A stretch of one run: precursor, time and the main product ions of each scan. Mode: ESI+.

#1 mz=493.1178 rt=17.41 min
138.0102(36)
206.0827(494)
241.0519(133)
269.0465(1000)
271.0616(23)
406.0488(424)
434.0393(23)

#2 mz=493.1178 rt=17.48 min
138.0092(40)
162.0092(25)
206.0830(453)
241.0518(119)
269.0465(1000)
271.0620(41)
406.0483(337)

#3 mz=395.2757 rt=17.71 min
108.9905(57)
119.0821(892)
125.0929(357)
127.0028(134)
206.0836(536)
226.0783(278)
227.1989(581)
228.2115(95)
240.0437(613)
265.0353(177)
275.2304(1000)
279.2840(115)
288.2969(89)
333.3652(163)
395.2772(223)

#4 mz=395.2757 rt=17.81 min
109.0995(819)
112.1179(28)
112.9878(583)
130.0632(269)
148.0929(185)
150.1362(101)
156.9776(591)
221.1105(451)
227.1937(1000)
228.1379(145)
228.2065(312)
230.1583(116)
232.0613(123)
238.8595(560)
242.0528(171)
269.1628(410)
304.7509(146)
361.1004(214)
365.1412(46)

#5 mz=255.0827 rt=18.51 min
127.0516(63)
130.0597(23)
139.0492(29)
141.0663(33)
152.0605(75)
154.0628(44)
184.0324(1000)
185.0387(53)
196.0291(33)
197.0456(44)
212.0257(29)
213.0349(649)
214.0396(29)
225.1121(27)
239.0491(168)

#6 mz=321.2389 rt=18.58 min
130.0791(133)
135.0738(47)
152.0605(733)
163.1509(162)
184.8848(1000)
203.1226(268)
204.9208(102)
233.1304(279)
246.2437(291)
258.9426(99)
259.2451(124)
269.7337(303)

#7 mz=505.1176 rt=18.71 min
152.0245(406)
164.0248(282)
166.0379(165)
179.0351(546)
193.0520(438)
199.0869(213)
206.0834(338)
207.0681(236)
208.0751(205)
220.0626(359)
229.0531(204)
239.0361(138)
243.0674(125)
255.0316(375)
257.0461(225)
269.0459(174)
271.0617(631)
287.0564(146)
307.0718(126)
308.0564(233)
360.0882(257)
383.0802(680)
390.0561(125)
417.0642(345)
418.0489(1000)
434.0675(280)
446.0437(176)
463.0685(226)

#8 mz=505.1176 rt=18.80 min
131.0727(135)
152.0259(271)
164.0239(418)
179.0360(314)
193.0520(422)
199.0849(164)
206.0831(232)
207.0666(244)
208.0751(223)
219.0297(171)
220.0627(472)
229.0508(250)
255.0314(218)
257.0449(204)
269.0464(189)
271.0609(709)
287.0558(204)
307.0732(253)
308.0592(181)
360.0875(221)
361.0814(194)
383.0801(967)
390.0525(144)
417.0643(306)
418.0495(1000)
434.0651(297)
446.0432(187)
463.0682(281)

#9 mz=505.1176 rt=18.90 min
152.0253(346)
164.0251(369)
165.0195(195)
179.0361(362)
193.0139(145)
193.0511(407)
206.0835(402)
207.0676(279)
208.0746(168)
220.0636(386)
243.0677(167)
255.0298(438)
269.0462(200)
271.0615(831)
283.0593(177)
308.0541(200)
336.0878(188)
360.0885(214)
361.0801(199)
383.0798(656)
384.0860(178)
399.0945(143)
417.0616(183)
418.0477(1000)
434.0690(253)
446.0404(320)
463.0705(213)
472.0832(177)

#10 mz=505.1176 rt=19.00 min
152.0254(362)
164.0209(127)
179.0351(361)
191.0361(118)
193.0517(145)
199.0860(165)
206.0830(195)
207.0656(309)
208.0751(157)
229.0488(252)
243.0688(206)
257.0452(232)
269.0447(407)
271.0627(732)
287.0576(141)
308.0600(393)
310.0474(157)
323.0694(173)
336.0848(140)
360.0912(296)
383.0809(426)
390.0536(155)
417.0576(341)
418.0454(1000)
434.1061(118)
445.0538(118)
463.0708(179)
472.0837(181)

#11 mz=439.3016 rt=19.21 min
102.0669(1000)
135.0755(309)
137.0551(753)
137.1404(170)
141.0499(338)
184.1086(154)
187.0600(256)
227.1439(364)
241.0643(506)
268.2574(183)
269.0431(771)
279.9063(328)
281.0366(105)
293.3605(161)
309.1149(260)
309.1302(39)
323.0539(175)
356.1440(132)
377.1050(471)
379.2740(215)
406.7030(154)
421.2574(162)
425.6888(321)

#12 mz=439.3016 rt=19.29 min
116.0752(376)
121.0991(1000)
129.0540(488)
133.0840(527)
135.0782(854)
135.1102(120)
137.0553(278)
157.0774(262)
157.0975(214)
178.0760(312)
197.0533(122)
203.1026(200)
211.0723(507)
223.1380(257)
265.0193(496)
277.2065(304)
285.1014(83)
313.1156(191)
337.0721(243)
356.3262(595)
357.4381(229)
396.1818(450)

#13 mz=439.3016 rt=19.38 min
100.0097(95)
102.1255(110)
120.0766(318)
121.0990(1000)
131.0829(518)
143.0729(120)
158.0815(526)
201.0616(333)
203.1770(463)
210.0826(152)
211.1058(266)
218.8654(125)
233.1838(393)
237.1641(127)
265.0181(388)
268.1319(555)
281.0530(291)
282.0503(283)
284.1711(97)
325.1324(259)
328.0638(90)
367.6591(261)
369.3215(598)
379.2853(296)
409.1183(149)
422.1342(196)
437.2139(95)
439.2968(150)

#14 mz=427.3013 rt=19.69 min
109.1024(155)
111.0632(260)
111.1155(1000)
120.0796(395)
123.0411(614)
128.0727(241)
135.1729(108)
148.0243(643)
167.1035(153)
181.0836(76)
185.0885(753)
237.0998(499)
257.0873(196)
260.2335(204)
269.1913(300)
299.1653(65)
309.1870(283)
314.2992(185)
315.2065(384)
327.0756(374)
337.8451(337)
357.2807(88)
383.3300(342)
402.4301(56)
402.8489(201)
427.2977(738)

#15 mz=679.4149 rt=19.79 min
111.1151(46)
147.1159(71)
190.1209(34)
213.1359(30)
215.1196(32)
239.0477(34)
255.0721(29)
256.0861(23)
285.2437(32)
292.1865(31)
292.2386(40)
323.1806(29)
337.0170(59)
393.0846(81)
394.0852(87)
423.1837(49)
469.1174(34)
470.1299(29)
472.1145(24)
473.0916(57)
525.1780(45)
526.1776(226)
543.3160(25)
581.2421(100)
582.2424(348)
638.2915(50)
661.4182(27)
679.4150(1000)

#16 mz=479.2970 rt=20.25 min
113.0938(161)
133.0979(84)
135.1149(130)
159.0638(127)
173.0611(104)
181.0609(73)
196.0857(94)
236.0701(126)
237.0744(274)
238.0801(82)
239.0884(165)
240.0980(135)
250.0863(249)
251.0855(106)
252.0950(82)
262.0881(145)
264.1008(339)
265.0989(90)
285.1115(68)
292.1300(104)
307.1548(98)
320.1622(163)
321.1652(69)
321.2404(218)
335.1794(88)
404.0631(76)
419.2764(306)
461.3210(1000)

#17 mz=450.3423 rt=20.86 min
116.0539(321)
131.0850(368)
133.0279(539)
141.0686(428)
142.0715(296)
143.0856(433)
162.0629(309)
172.0848(290)
187.0739(1000)
188.0792(738)
194.1064(404)
195.0799(439)
197.0925(351)
199.0743(340)
208.0899(361)
209.0976(608)
210.0933(332)
211.0752(869)
212.1153(548)
218.1051(332)
220.0910(290)
224.0772(449)
225.0891(890)
226.0931(997)
226.1264(287)
235.1149(411)
238.1034(389)
302.0871(337)

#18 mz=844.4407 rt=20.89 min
171.0639(42)
171.1353(24)
183.0907(26)
209.0422(50)
292.0897(22)
459.0659(22)
461.3537(21)
467.2747(36)
486.1002(20)
495.2742(25)
501.1633(26)
529.1512(69)
530.1592(402)
532.1444(34)
540.1534(46)
557.1470(232)
558.1559(1000)
558.6357(28)
559.1601(118)
797.4266(33)
826.4296(913)
827.1396(33)
827.4376(80)
827.5331(36)
844.4364(308)

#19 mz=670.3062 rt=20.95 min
147.1164(37)
173.0413(25)
175.0152(23)
189.1648(22)
197.0019(59)
239.0463(22)
255.0209(35)
273.0319(78)
329.0945(340)
352.9974(120)
385.1574(30)
409.0612(297)
465.1247(49)
485.0903(107)
541.1553(886)
542.1569(23)
597.2158(1000)
598.2245(23)
653.2772(319)

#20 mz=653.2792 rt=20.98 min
105.0673(50)
131.0856(83)
142.0686(45)
147.1149(212)
159.0633(47)
189.1643(53)
196.9999(132)
225.0328(45)
239.0462(36)
243.0773(53)
255.0214(117)
304.1879(40)
307.0053(63)
311.0837(80)
329.0962(230)
352.9994(302)
385.1559(81)
409.0585(326)
409.3202(35)
410.0589(33)
429.0253(54)
463.1234(53)
485.0952(196)
489.1196(90)
541.1522(1000)
597.2156(727)
598.2103(35)
653.2769(84)

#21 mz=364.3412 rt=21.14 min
103.0840(71)
112.0740(1000)
112.0958(54)
155.0699(250)
177.0739(280)
179.2051(235)
186.0928(272)
191.0463(60)
206.1493(685)
209.0853(320)
245.8289(72)
255.0722(371)
280.9005(130)
307.1572(132)
310.1188(101)

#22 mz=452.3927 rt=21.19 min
99.9992(149)
100.0727(673)
110.0575(530)
112.1179(148)
117.0857(307)
123.1244(124)
149.0466(635)
154.0618(296)
157.0600(526)
159.0416(506)
161.0585(639)
172.0777(418)
182.1517(547)
186.2167(282)
188.1043(1000)
189.0499(619)
197.0611(452)
199.0733(458)
213.0935(148)
225.1642(544)
228.1029(290)
229.1005(215)
229.1324(300)
264.2426(341)
327.0685(909)
385.3216(366)
403.6942(214)
434.3381(266)

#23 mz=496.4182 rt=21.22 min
100.9477(110)
101.0806(400)
105.0321(122)
107.0958(99)
108.0885(375)
109.0632(143)
109.1027(421)
113.1300(241)
128.0720(728)
148.1192(334)
168.1349(151)
171.0800(342)
189.0513(99)
199.0383(193)
210.0524(109)
227.0489(121)
231.0634(110)
233.0667(246)
238.0825(250)
273.1299(261)
294.1468(212)
295.7195(161)
377.2469(380)
398.8301(126)
420.9527(71)
435.3246(70)
478.3339(1000)
479.0497(81)

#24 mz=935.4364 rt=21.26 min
133.0831(68)
177.1063(23)
283.2619(43)
284.2692(23)
337.2716(19)
362.0374(15)
468.0653(30)
468.0879(15)
469.0823(24)
482.0878(50)
483.1185(37)
485.1163(15)
496.1227(21)
572.3444(25)
607.0175(14)
623.4288(24)
684.1122(42)
738.0530(13)
765.3848(19)
781.4282(15)
809.4219(313)
861.3463(23)
881.4741(20)
892.3547(13)
895.1915(20)
907.1472(33)
920.3897(43)
935.4355(1000)

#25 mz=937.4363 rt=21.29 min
105.0319(63)
105.0536(10)
118.1196(62)
280.0227(16)
292.0154(12)
385.1177(41)
434.1282(23)
446.8316(17)
457.0927(21)
483.0999(24)
485.0941(47)
487.1201(12)
542.1581(21)
600.4717(27)
669.1802(30)
690.6234(21)
720.6769(17)
791.3950(15)
809.4255(91)
810.4355(17)
811.4281(163)
812.4213(26)
877.3781(11)
894.3482(11)
919.4493(9)
922.3917(40)
932.9371(15)
937.4375(1000)

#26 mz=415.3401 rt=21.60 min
101.0587(144)
101.0911(56)
109.0986(1000)
119.0133(147)
119.0246(69)
119.0860(724)
119.1082(35)
135.0617(107)
145.0975(97)
151.1452(172)
158.9727(94)
159.1157(22)
211.0311(22)
213.0681(44)
307.0974(113)
318.7176(36)
351.0286(75)
366.0930(66)

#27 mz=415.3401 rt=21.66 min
102.0852(81)
109.0969(232)
110.0802(79)
119.0860(1000)
123.0790(124)
123.1165(999)
188.0624(130)
240.7869(64)
341.3715(535)
369.2950(122)

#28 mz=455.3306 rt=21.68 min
105.0679(112)
109.1032(80)
121.0270(354)
133.0277(118)
143.0475(291)
149.0218(1000)
149.0556(225)
150.1916(80)
183.0783(225)
191.0815(31)
196.0844(188)
201.0523(356)
213.0539(280)
236.9484(40)
244.0160(38)
250.2229(181)
281.1532(232)
375.1208(258)
409.3266(122)
410.3300(38)
411.2943(156)
411.3206(38)
420.2585(71)
427.4275(153)
453.4062(52)

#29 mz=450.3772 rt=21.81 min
109.0996(555)
109.1137(69)
131.0853(1000)
131.1367(41)
160.0738(133)
171.0800(753)
171.1342(150)
179.0822(457)
180.0786(173)
195.0740(298)
212.0748(491)
225.8370(77)
265.7889(222)
280.0588(93)
283.2639(774)
314.0952(205)
326.9620(181)
362.1432(405)
410.7141(108)
433.3085(119)
450.3769(162)

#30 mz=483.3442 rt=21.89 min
105.0321(183)
107.0850(23)
109.1020(27)
117.0671(33)
143.0450(22)
145.0632(80)
157.0632(83)
159.0402(39)
160.0397(31)
167.0736(25)
171.0458(114)
171.0797(40)
173.0569(109)
187.0767(42)
199.0332(67)
201.0529(1000)
219.0715(25)

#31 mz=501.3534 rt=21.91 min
101.8518(40)
121.0639(41)
129.0104(20)
141.0680(86)
149.0172(25)
150.0298(73)
169.0651(187)
175.0377(33)
184.0482(106)
191.1809(21)
197.0590(1000)
199.0658(52)
215.0123(31)
277.0886(31)
277.7698(24)
300.1007(63)
442.0678(23)

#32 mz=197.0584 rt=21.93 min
111.0405(333)
115.0528(1000)
139.0475(520)
141.0663(232)
151.0504(266)
157.8238(120)
193.8501(58)

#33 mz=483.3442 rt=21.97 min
105.0336(133)
115.0739(52)
117.0672(35)
133.0299(39)
143.0479(67)
145.0635(38)
149.0218(24)
159.0381(27)
171.0417(112)
173.0605(56)
187.0724(78)
199.0768(42)
201.0539(1000)
207.0784(32)
214.0898(29)
225.0788(59)
251.1046(70)

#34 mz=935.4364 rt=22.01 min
112.0737(22)
144.0412(46)
190.0434(22)
220.1226(45)
273.3340(24)
349.2746(115)
392.1196(29)
426.1806(52)
471.1030(75)
482.0640(32)
483.1070(96)
485.0995(61)
496.1254(30)
518.8516(53)
579.0853(36)
593.4402(38)
724.3389(22)
763.9012(30)
796.0549(76)
809.4247(281)
810.4340(24)
811.6580(19)
836.3226(23)
892.3622(70)
918.4985(70)
921.9400(19)
931.7581(21)
935.4348(1000)

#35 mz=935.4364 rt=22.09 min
131.1008(38)
177.1109(78)
202.1980(13)
242.1171(189)
265.0919(159)
443.7338(21)
470.0974(78)
471.3072(44)
485.1204(104)
496.1102(58)
497.1100(82)
505.4266(14)
534.3304(24)
553.0333(10)
569.1768(66)
628.1464(46)
781.4387(24)
790.1666(14)
791.3996(81)
802.6443(21)
803.4528(49)
809.4250(258)
811.2406(15)
872.4595(30)
899.4532(38)
935.4352(1000)

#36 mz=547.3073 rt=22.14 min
124.0758(142)
169.0952(106)
171.0769(226)
178.0814(77)
185.0929(132)
187.0743(1000)
188.0794(93)
197.0592(331)
197.0957(367)
199.0742(340)
209.0908(133)
211.0768(155)
211.1097(148)
213.0895(609)
223.0718(111)
223.1094(75)
227.1065(93)
229.0851(105)
237.1239(168)
240.1104(99)
247.1115(75)
251.0983(74)
265.1148(89)
265.1490(83)
304.2115(87)
306.2297(91)
327.2138(91)
450.3169(73)

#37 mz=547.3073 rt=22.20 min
109.1000(258)
111.1140(163)
135.0779(170)
171.0781(423)
173.0539(220)
183.0789(300)
185.0535(199)
185.0930(152)
187.0756(1000)
188.0770(178)
193.0955(167)
197.0558(128)
197.0930(280)
198.0731(190)
199.0747(335)
207.0827(170)
209.0963(135)
210.1858(182)
213.0887(355)
215.0701(187)
221.0964(216)
222.0994(233)
223.1063(240)
230.0864(166)
251.1048(411)
279.1305(149)
423.3258(242)
447.4547(187)

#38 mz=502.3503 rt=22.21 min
105.0687(223)
109.1027(114)
125.1283(171)
133.0282(586)
148.1227(152)
149.0241(311)
149.1359(107)
159.0376(195)
163.0318(83)
167.0850(204)
171.0441(262)
171.0800(242)
173.0568(1000)
181.8377(103)
185.0546(88)
189.0543(681)
197.0600(175)
198.0722(55)
199.0741(307)
203.0299(221)
213.0886(185)
241.0795(50)
241.1231(264)
265.1540(57)
279.1399(76)
285.1111(243)
336.9195(117)
397.7065(92)

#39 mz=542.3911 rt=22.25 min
107.0851(180)
136.0765(1000)
176.1031(49)
199.0726(143)
205.1266(137)
212.0976(63)
219.0486(42)
236.0708(225)
243.0448(189)
245.2239(92)
261.1223(672)
265.1315(29)
408.2362(105)
421.2939(361)
430.4247(109)
463.2084(32)
466.3732(47)
469.3532(46)

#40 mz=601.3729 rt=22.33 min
124.0017(313)
134.9768(175)
137.0432(1000)
145.0565(110)
149.1299(125)
153.0370(217)
159.0426(475)
184.1039(190)
197.0509(283)
199.0724(306)
223.0800(193)
225.0955(147)
232.0444(200)
233.0933(322)
239.1047(241)
249.1247(182)
251.1079(156)
292.1075(123)
305.0742(177)
305.2563(293)
330.8547(118)
353.2810(222)
355.1093(242)
357.1212(356)
367.2661(276)
375.1543(111)
377.1381(125)
458.1461(193)

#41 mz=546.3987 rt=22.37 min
107.0879(46)
109.0999(297)
110.1064(91)
117.0529(152)
135.0436(145)
138.1014(31)
155.0868(38)
159.0645(1000)
163.1467(85)
164.1001(55)
171.0790(109)
187.0747(227)
195.0674(82)
199.0674(49)
206.0697(58)
213.0884(110)
225.0902(97)
233.0940(96)
241.1229(54)
251.0998(55)
253.1089(36)
264.1494(39)
289.1124(46)
293.2751(155)
409.3313(47)
448.0710(85)
504.3417(128)
504.3637(39)

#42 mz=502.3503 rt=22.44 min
105.0330(196)
105.0751(59)
111.0746(66)
120.0753(247)
133.0998(94)
145.0637(105)
149.1303(103)
155.0856(124)
159.0421(674)
161.0611(130)
171.0426(104)
171.0785(268)
173.0574(79)
175.0378(196)
181.0633(88)
183.0465(61)
185.0925(106)
189.0182(259)
189.0523(1000)
190.0572(151)
194.0778(125)
203.0285(257)
209.0855(117)
239.0686(69)
253.0873(102)
263.1026(105)
340.1962(73)
449.2985(56)

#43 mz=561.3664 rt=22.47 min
109.1002(689)
115.0617(252)
118.0629(400)
133.0257(389)
141.0666(606)
142.0755(273)
149.0179(601)
155.0485(285)
159.0443(561)
173.0556(557)
195.0766(362)
197.0594(439)
199.0746(1000)
211.0720(511)
211.1048(480)
213.0559(462)
213.0905(755)
225.0907(681)
237.0936(539)
241.0904(365)
241.1184(263)
246.1342(392)
251.0730(333)
269.1195(337)
279.0777(507)
315.1140(330)
419.3318(385)
447.3240(346)

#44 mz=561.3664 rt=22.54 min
109.0986(845)
118.9983(447)
119.0859(536)
121.0988(722)
123.1142(458)
135.1124(446)
159.0418(354)
171.0796(321)
185.0606(365)
185.0887(503)
187.0701(694)
197.0612(399)
197.0948(716)
199.0726(415)
211.0737(919)
223.0706(1000)
236.0786(292)
237.0855(610)
244.1140(437)
251.1002(343)
257.1273(754)
266.1258(338)
279.0748(489)
341.2064(336)
421.3078(367)
422.3199(279)
465.3356(478)
493.4430(368)

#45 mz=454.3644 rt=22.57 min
108.0852(309)
115.0543(87)
117.0673(82)
129.0660(1000)
131.0450(65)
137.1283(285)
141.0685(217)
142.8816(63)
143.0578(464)
145.0618(258)
145.0993(459)
146.0594(88)
147.0372(76)
155.0825(265)
166.9798(83)
172.1106(852)
173.0954(750)
197.9254(69)
249.9422(55)
287.6948(100)
362.3834(101)
436.3124(126)
440.2963(104)

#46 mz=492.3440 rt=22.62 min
107.0832(362)
109.0997(78)
125.1296(254)
158.1036(88)
169.0587(126)
178.0756(138)
195.0775(280)
197.0586(84)
199.0380(151)
208.0856(91)
209.0957(100)
211.0725(207)
219.0758(298)
221.0945(197)
223.0715(1000)
223.1062(160)
225.0475(176)
225.0901(136)
233.0984(131)
237.0915(357)
251.1088(105)
267.1698(300)
279.0979(100)
280.2971(78)
307.1120(93)
474.2883(116)
475.3234(86)
475.9557(82)

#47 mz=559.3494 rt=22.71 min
107.0851(146)
113.0353(83)
117.0686(91)
149.1292(106)
162.1312(96)
171.1169(86)
173.0569(322)
178.0766(70)
187.0748(302)
195.0786(142)
199.0682(109)
205.1005(110)
208.0902(112)
211.0694(81)
223.0703(213)
223.1090(149)
225.0903(1000)
233.0957(206)
237.0910(304)
238.1016(171)
239.0973(70)
250.0972(85)
251.1052(875)
252.1101(120)
253.1247(87)
265.1242(269)
267.1357(80)
498.3288(77)

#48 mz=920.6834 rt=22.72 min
103.0734(70)
117.0900(284)
120.0789(140)
131.0648(143)
133.0860(1000)
161.1174(30)
175.0929(140)
177.1101(295)
201.1070(87)
221.1346(208)
265.1611(190)
313.3074(112)
313.3378(56)
351.2130(48)
353.2155(52)
399.2560(66)
468.0881(38)
485.2983(34)
515.2122(47)
562.3625(340)
580.1656(73)
598.2589(32)
624.9233(48)
630.3226(27)
660.0057(50)
750.4772(61)
794.4365(84)
795.4381(94)

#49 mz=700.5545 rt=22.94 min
100.0724(34)
111.1138(59)
113.0586(57)
117.0911(155)
125.0908(21)
133.0854(1000)
145.0858(49)
169.1919(61)
175.0986(31)
177.1099(180)
178.1138(86)
203.0332(33)
221.1364(81)
224.0735(51)
228.0961(29)
409.9108(24)
421.3018(32)
505.5923(22)
602.4749(48)

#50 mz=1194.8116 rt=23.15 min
219.1745(37)
353.1649(31)
432.2744(40)
563.2263(691)
564.2227(29)
581.2180(47)
591.3252(36)
619.2851(375)
675.3493(602)
676.3514(47)
693.3514(84)
729.2875(1000)
730.2918(76)
731.4127(639)
732.4168(57)
785.3519(559)
787.4767(133)
841.4136(471)
842.4153(68)
843.5337(142)
897.4771(164)
898.4764(36)
899.6013(165)
900.5959(41)
951.5073(40)
953.5512(58)
1009.5937(36)
1194.8134(690)

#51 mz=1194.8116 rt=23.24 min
119.0832(96)
219.1768(245)
259.1682(188)
260.1710(212)
275.1599(76)
471.2372(80)
563.2245(632)
619.2831(477)
637.2920(69)
675.3484(472)
676.3434(133)
729.2858(957)
730.2880(171)
731.3128(46)
731.4122(1000)
732.4213(88)
785.3484(718)
786.3424(137)
787.1760(48)
787.4665(308)
788.3494(48)
823.4097(58)
841.4088(409)
843.5425(164)
897.4720(473)
899.6065(349)
1067.6650(46)
1194.8140(565)

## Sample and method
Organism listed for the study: Environmental
Instrument: Agilent 6545 LC/Q-TOF
Treatment: Clofazimine
Medium: GAM medium
Dataset: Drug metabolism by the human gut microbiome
